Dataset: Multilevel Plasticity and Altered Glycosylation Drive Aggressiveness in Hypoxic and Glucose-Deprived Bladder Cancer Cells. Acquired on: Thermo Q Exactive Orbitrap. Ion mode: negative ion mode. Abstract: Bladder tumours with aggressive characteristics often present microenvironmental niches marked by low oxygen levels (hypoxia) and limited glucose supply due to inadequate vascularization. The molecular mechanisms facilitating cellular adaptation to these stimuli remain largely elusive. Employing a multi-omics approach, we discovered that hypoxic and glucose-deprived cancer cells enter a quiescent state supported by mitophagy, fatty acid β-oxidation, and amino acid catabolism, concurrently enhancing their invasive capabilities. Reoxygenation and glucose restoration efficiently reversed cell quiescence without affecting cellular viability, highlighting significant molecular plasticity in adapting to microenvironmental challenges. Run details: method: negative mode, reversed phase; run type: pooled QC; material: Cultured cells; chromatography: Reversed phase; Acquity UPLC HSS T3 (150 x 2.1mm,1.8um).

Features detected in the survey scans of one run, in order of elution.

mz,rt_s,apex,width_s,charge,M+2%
112.9885,564,6.5e4,50,-,-
213.8796,564,6.4e4,23,-,-
394.9321,564,6.2e4,49,-,-
131.0000,564,4.5e4,31,-,-
219.8456,564,4.3e4,18,-,-
346.9292,564,3.6e4,52,-,-
256.8226,564,3.5e4,14,-,-
179.0317,564,3.4e4,8,-,-
213.1497,564,3.1e4,33,-,-
221.8427,564,2.6e4,9,-,-
220.8145,564,2.6e4,16,-,-
790.5629,565,1.3e5,123,-,-
810.5687,565,8.0e4,114,-,-
185.0816,565,5.1e4,160,-,-
222.8301,565,4.5e4,26,-,-
390.9380,565,3.6e4,45,-,-
849.5988,565,3.2e4,24,-,-
125.0236,565,3.2e4,35,-,-
201.1133,565,3.0e4,67,-,-
158.0466,565,3.0e4,14,-,-
271.2287,567,2.1e5,8,-,-
112.9914,567,1.8e5,16,-,-
154.8681,567,6.5e4,41,-,-
157.8622,567,5.8e4,37,-,-
872.5666,567,5.7e4,108,-,-
774.5320,567,5.1e4,71,-,-
198.8083,567,4.8e4,30,-,-
125.8994,567,4.4e4,35,-,-
298.2477,567,3.7e4,37,-,-
110.0351,567,3.1e4,68,-,-
183.0028,568,2.2e5,22,-,-
146.9759,568,1.1e5,33,-,-
116.9347,568,9.1e4,22,-,-
816.5807,568,6.3e4,117,-,-
112.9774,569,1.6e5,18,-,-
182.9726,569,1.6e5,18,-,-
146.9739,569,8.5e4,12,-,-
145.9997,569,4.0e4,16,-,-
160.9350,571,1.8e5,94,-,-
193.8155,571,1.1e5,30,-,-
174.8394,571,3.5e4,34,-,-
815.5570,571,3.1e4,49,-,-
195.7950,571,2.4e4,10,-,-
201.8020,572,2.3e5,33,-,-
737.5395,572,8.1e4,139,-,-
134.8867,572,6.3e4,12,-,-
370.9924,572,6.0e4,96,-,-
224.8271,572,5.3e4,33,-,-
196.8111,572,4.1e4,24,-,-
348.9264,572,3.7e4,33,-,-
229.0146,572,3.7e4,22,-,-
342.9610,572,3.4e4,54,-,-
824.5468,572,3.1e4,49,-,-
115.9270,572,3.1e4,18,-,-
195.8266,572,3.0e4,10,-,-
241.1450,572,3.0e4,49,-,-
132.8758,572,2.6e4,14,-,-
808.5562,572,2.5e4,10,-,-
889.5553,572,2.4e4,23,-,-
275.1662,573,1.4e5,15,-,-
134.9023,573,9.0e4,19,-,-
146.0203,573,3.7e4,15,-,-
134.8846,575,1.0e5,12,-,-
182.9817,575,9.3e4,23,-,-
172.8423,575,3.7e4,42,-,-
720.5008,575,3.7e4,103,-,-
183.0038,576,2.1e5,10,-,-
182.9758,576,2.0e5,11,-,-
112.9790,576,1.5e5,19,-,-
112.9917,576,1.5e5,5,-,-
406.9506,576,9.8e4,34,-,-
134.9033,576,9.3e4,10,-,-
408.9477,576,8.1e4,37,-,-
404.9535,576,4.7e4,38,-,-
106.0401,576,4.6e4,126,-,-
811.5719,576,4.1e4,107,-,-
103.0027,576,3.5e4,50,-,-
143.0342,576,3.4e4,64,-,-
136.8820,576,3.1e4,8,-,-
791.6028,576,3.1e4,18,-,-
163.0034,576,2.9e4,19,-,-
116.9347,578,7.5e4,10,-,-
156.8654,578,5.4e4,54,-,-
125.8994,578,4.0e4,16,-,-
269.2494,578,3.9e4,103,-,-
116.9317,579,3.9e4,27,-,-
163.0395,579,2.8e4,19,-,-
362.9422,580,3.3e4,27,-,-
153.0187,580,3.0e4,16,-,-
404.1062,580,2.3e4,8,-,-
372.9894,582,8.0e4,242,-,-
218.1036,582,5.7e4,83,-,-
752.5372,582,2.8e4,15,-,-
123.0556,582,2.8e4,22,-,-
201.0769,582,2.1e4,10,-,-
374.9866,583,5.8e4,69,-,-
146.0237,583,3.8e4,56,-,-
199.0976,583,2.8e4,26,-,-
94.9240,583,2.7e4,8,-,-
738.5432,584,4.3e4,112,-,-
182.9623,584,3.4e4,11,-,-
739.5374,584,2.9e4,48,-,-
112.9720,584,2.8e4,10,-,-
148.0147,584,2.3e4,10,-,-
239.2021,587,1.3e5,8,-,-
125.8993,587,4.0e4,5,-,-
144.9023,587,3.9e4,48,-,-
346.9554,587,3.1e4,37,-,-
187.0612,587,3.0e4,45,-,-
95.0241,587,2.8e4,60,-,-
85.0284,587,2.7e4,14,-,-
843.5530,587,2.1e4,11,-,-
230.1401,588,1.2e5,106,-,-
360.9452,588,3.4e4,37,-,-
182.8369,588,3.0e4,26,-,-
132.0560,588,2.7e4,27,-,-
876.5098,588,2.6e4,11,-,-
277.2181,590,1.2e5,8,-,-
323.2231,590,2.8e4,35,-,-
182.9818,591,1.0e5,23,-,-
182.9966,591,6.7e4,11,-,-
327.2553,591,2.6e4,34,-,-
175.0243,591,2.0e4,7,-,-
136.8979,593,5.4e4,29,-,-
387.0052,593,2.6e4,20,-,-
125.8991,594,4.7e4,7,-,-
235.0117,594,2.9e4,15,-,-
196.9840,595,3.6e4,66,-,-
422.9633,595,2.6e4,14,-,-
223.0287,597,6.1e4,34,-,-
201.0768,597,2.1e4,8,-,-
112.9867,598,1.3e5,7,-,-
745.5542,598,7.4e4,50,-,-
312.1804,598,5.8e4,5,-,-
159.9387,598,4.8e4,99,-,-
109.0398,598,4.6e4,119,-,-
420.9662,598,3.0e4,19,-,-
850.5646,598,2.0e4,14,-,-
295.1899,599,6.8e4,7,-,-
157.0501,599,3.0e4,33,-,-
156.9774,599,2.2e4,11,-,-
285.2445,601,2.9e4,5,-,-
136.0509,601,2.2e4,14,-,-
163.0033,601,2.2e4,14,-,-
140.9854,602,1.8e5,26,-,-
182.9965,602,8.1e4,22,-,-
230.9986,602,2.3e4,16,-,-
109.0147,602,2.2e4,7,-,-
113.0167,605,3.7e4,96,-,-
127.0005,605,3.6e4,60,-,-
106.9941,605,3.1e4,49,-,-
327.2337,606,8.9e4,5,-,-
230.0449,606,3.7e4,77,-,-
746.5549,606,3.4e4,38,-,-
150.0302,607,3.4e4,70,-,-
221.8009,607,3.1e4,31,-,-
92.0244,609,4.0e4,118,-,-
248.9684,609,2.6e4,14,-,-
85.0284,609,2.3e4,12,-,-
112.9907,610,1.3e5,27,-,-
134.9015,610,1.3e5,26,-,-
117.0199,610,1.1e5,52,-,-
182.9816,610,1.0e5,10,-,-
178.9936,610,4.7e4,86,-,-
101.0598,610,3.0e4,67,-,-
183.0036,612,1.8e5,27,-,-
293.1413,612,3.7e4,65,-,-
235.0116,612,3.7e4,23,-,-
112.9534,612,3.5e4,12,-,-
258.9818,612,2.5e4,15,-,-
116.0246,612,2.5e4,7,-,-
203.0560,612,2.5e4,22,-,-
151.0507,612,2.3e4,11,-,-
128.9961,613,2.5e5,112,-,-
765.5617,613,8.7e4,102,-,-
125.8993,613,6.7e4,24,-,-
285.0089,613,5.7e4,72,-,-
142.0138,613,5.5e4,141,-,-
313.0796,613,4.7e4,133,-,-
320.0596,613,4.6e4,58,-,-
94.9940,613,3.3e4,65,-,-
228.9899,613,3.1e4,33,-,-
299.1984,614,7.0e4,133,-,-
175.0021,614,3.1e4,37,-,-
228.9754,614,3.0e4,26,-,-
259.0011,614,2.4e4,11,-,-
180.0299,614,2.4e4,12,-,-
182.9757,616,1.7e5,32,-,-
182.9966,616,8.7e4,11,-,-
255.0732,616,3.3e4,35,-,-
146.0160,616,2.9e4,12,-,-
182.9851,617,2.0e5,27,-,-
303.2339,617,1.2e5,9,-,-
199.0136,617,5.6e4,165,-,-
762.5422,618,4.2e4,41,-,-
485.2844,618,2.3e4,7,-,-
172.0024,620,6.5e4,95,-,-
876.5096,620,3.7e4,27,-,-
229.0141,620,3.3e4,35,-,-
230.9986,620,2.7e4,13,-,-
182.9818,621,9.9e4,17,-,-
116.9344,621,9.7e4,24,-,-
294.9831,621,6.6e4,274,-,-
348.9749,621,5.0e4,62,-,-
524.9621,621,4.0e4,11,-,-
280.9838,621,3.3e4,19,-,-
117.9241,621,2.8e4,15,-,-
886.5565,621,2.7e4,20,-,-
158.8706,621,2.5e4,9,-,-
788.5249,622,2.7e4,20,-,-
366.9857,624,1.2e5,78,-,-
182.8743,624,3.3e4,38,-,-
182.9725,625,1.6e5,15,-,-
136.8818,625,7.4e4,32,-,-
115.9126,625,5.6e4,26,-,-
146.9552,625,5.5e4,43,-,-
118.0110,625,3.2e4,7,-,-
116.9231,625,3.1e4,16,-,-
163.0033,625,2.5e4,17,-,-
134.8839,626,2.0e5,11,-,-
112.9772,626,1.9e5,23,-,-
112.9805,626,7.4e4,49,-,-
797.5528,626,3.6e4,26,-,-
136.8856,626,3.5e4,19,-,-
116.9235,626,3.4e4,9,-,-
843.5529,626,2.8e4,9,-,-
791.5217,626,2.7e4,5,-,-
138.8951,626,2.7e4,19,-,-
161.9246,626,2.5e4,13,-,-
138.9699,626,2.5e4,26,-,-
800.5417,626,2.5e4,31,-,-
134.9025,628,2.7e5,13,-,-
112.9912,628,2.6e5,17,-,-
183.0014,628,1.8e5,17,-,-
116.9347,628,1.2e5,9,-,-
146.0197,628,1.1e5,17,-,-
136.8998,628,8.4e4,23,-,-
284.2685,628,6.8e4,99,-,-
115.9264,628,6.7e4,16,-,-
146.9751,628,6.1e4,39,-,-
145.0008,628,5.2e4,23,-,-
118.0218,628,4.8e4,19,-,-
113.0167,628,4.5e4,13,-,-
248.9962,628,4.4e4,20,-,-
465.9877,628,3.4e4,24,-,-
125.9359,628,3.3e4,13,-,-
132.8757,628,3.1e4,26,-,-
135.9027,628,2.9e4,9,-,-
146.9582,628,2.6e4,13,-,-
179.9885,628,2.5e4,12,-,-
146.0024,629,5.6e4,24,-,-
255.0104,629,4.3e4,50,-,-
136.8848,629,3.8e4,32,-,-
108.9897,629,3.3e4,63,-,-
156.0073,629,3.1e4,20,-,-
115.9144,629,2.9e4,8,-,-
133.9230,629,2.7e4,12,-,-
225.0358,630,2.6e5,78,-,-
241.2177,630,2.6e5,8,1,-
112.9786,630,2.4e5,8,-,-
134.8860,630,2.2e5,24,-,-
112.9981,630,1.3e5,31,-,-
146.0225,630,5.5e4,11,-,-
118.0081,630,5.0e4,26,-,-
144.9813,630,4.9e4,26,-,-
141.9136,630,4.7e4,23,-,-
248.9511,630,4.2e4,20,-,-
499.9492,630,4.1e4,34,-,-
501.9462,630,4.0e4,32,-,-
869.5697,630,3.5e4,12,-,-
307.9948,632,8.4e4,73,-,-
133.0134,632,3.7e4,77,-,-
535.9073,632,3.4e4,23,-,-
136.9961,633,1.1e5,345,-,-
152.0017,633,3.2e4,9,-,-
150.0666,634,1.5e5,160,-,-
347.0131,634,7.9e4,9,-,-
268.0061,634,4.5e4,22,-,-
161.0576,636,5.8e4,97,-,-
533.9102,636,3.5e4,27,-,-
84.0080,636,2.9e4,22,-,-
158.0466,637,3.9e4,70,-,-
467.9848,637,3.0e4,17,-,-
537.9042,637,3.0e4,8,-,-
235.9956,639,1.4e5,372,-,-
125.8994,639,9.4e4,22,-,-
273.0212,639,7.9e4,45,-,-
262.0101,639,7.3e4,291,-,-
443.2779,639,5.2e4,117,-,-
146.0160,639,5.0e4,9,-,-
403.2652,639,4.0e4,28,-,-
200.0618,640,8.3e4,89,-,-
395.3906,640,5.2e4,31,-,-
186.9056,640,4.3e4,24,-,-
378.9855,640,4.1e4,27,-,-
362.1945,640,3.6e4,35,-,-
513.9646,640,3.3e4,16,-,-
160.0623,640,3.0e4,36,-,-
549.9228,640,2.9e4,16,-,-
734.5374,641,9.4e4,11,1,38
744.5654,641,7.1e4,11,-,-
112.9720,641,6.7e4,32,-,-
134.8774,641,4.9e4,24,-,-
293.1365,641,2.9e4,19,-,-
183.0544,641,2.8e4,11,-,-
182.9851,643,9.4e4,7,-,-
194.8556,644,1.1e5,54,-,-
196.8530,644,1.1e5,62,-,-
198.8505,645,4.4e4,25,-,-
179.8835,645,3.5e4,15,-,-
224.8037,645,3.2e4,21,-,-
267.2337,647,1.1e5,13,-,-
221.8749,647,4.3e4,20,-,-
245.9718,647,2.9e4,15,-,-
243.8999,648,2.0e5,64,-,-
161.8843,648,5.0e4,44,-,-
144.9641,648,2.9e4,13,-,-
357.9792,648,2.8e4,12,-,-
246.9818,648,2.7e4,16,-,-
227.9740,649,2.2e5,76,-,-
116.9229,649,4.1e4,20,-,-
131.0230,649,3.5e4,19,-,-
190.0368,649,2.8e4,20,-,-
112.9536,651,8.6e4,18,-,-
146.0158,651,8.5e4,13,-,-
134.8531,651,7.9e4,12,-,-
113.0178,651,7.4e4,11,-,-
134.9371,651,6.3e4,11,-,-
301.0946,651,5.1e4,8,-,-
176.8169,651,3.9e4,29,-,-
180.8129,651,3.3e4,16,-,-
112.9769,652,1.3e5,17,-,-
125.8993,652,1.0e5,17,-,-
128.9961,652,1.0e5,43,-,-
133.0513,652,6.0e4,130,-,-
122.0351,652,3.0e4,13,-,-
242.1766,653,1.6e5,8,-,-
165.9055,653,1.2e5,79,-,-
178.8150,654,5.9e4,50,-,-
134.0352,654,4.6e4,129,-,-
225.7963,656,4.2e4,24,-,-
241.8205,656,3.1e4,17,-,-
221.8007,657,5.7e4,38,-,-
224.0602,657,5.3e4,11,-,-
265.1725,657,4.7e4,9,-,-
426.9691,657,4.4e4,12,-,-
336.9740,657,3.8e4,47,-,-
112.9814,658,9.8e4,25,-,-
118.0114,658,6.5e4,8,-,-
833.5699,658,6.3e4,24,-,-
348.9448,658,4.0e4,9,-,-
146.9604,658,3.9e4,14,-,-
163.9115,660,8.1e4,45,-,-
146.9867,660,4.1e4,18,-,-
235.0651,660,3.2e4,5,-,-
112.9908,661,2.4e5,13,-,-
598.5187,661,1.2e5,25,1,-
160.9734,661,8.7e4,47,-,-
115.9259,661,8.4e4,31,-,-
248.9961,661,7.3e4,17,-,-
202.9516,661,6.4e4,62,-,-
93.0196,661,5.0e4,74,-,-
164.9859,661,4.1e4,29,-,-
115.9156,661,4.1e4,8,-,-
160.8679,661,3.9e4,36,-,-
150.0416,661,3.9e4,77,-,-
124.0337,661,3.8e4,41,-,-
808.5562,661,3.8e4,58,-,-
115.8866,661,3.7e4,13,-,-
347.9907,661,3.7e4,25,-,-
246.0065,661,3.6e4,14,-,-
301.2392,662,8.1e4,7,-,-
101.9229,662,4.1e4,7,-,-
235.9886,664,3.2e5,49,-,-
138.8893,664,2.1e5,48,-,-
125.9350,664,6.1e4,30,-,-
200.8588,664,5.9e4,21,-,-
144.9023,664,4.9e4,17,-,-
130.9434,664,4.2e4,29,-,-
185.0577,664,3.9e4,63,-,-
146.9764,665,9.1e4,31,-,-
118.8988,665,5.8e4,40,-,-
227.2019,665,4.8e4,17,-,-
136.8812,666,9.5e4,22,-,-
574.9588,666,5.9e4,8,-,-
378.9855,666,4.6e4,12,-,-
284.2685,666,4.5e4,12,-,-
136.9337,666,4.4e4,21,-,-
115.9530,666,3.2e4,16,-,-
216.8540,668,1.7e5,29,-,-
223.7986,668,7.3e4,67,-,-
182.9852,668,7.3e4,18,-,-
223.0285,668,6.5e4,39,-,-
116.9612,668,5.5e4,46,-,-
212.9110,668,5.0e4,35,-,-
258.9016,668,4.8e4,8,-,-
247.9891,668,4.2e4,8,-,-
122.0352,668,3.8e4,12,-,-
134.8992,669,1.7e5,41,-,-
134.8982,669,1.5e5,33,-,-
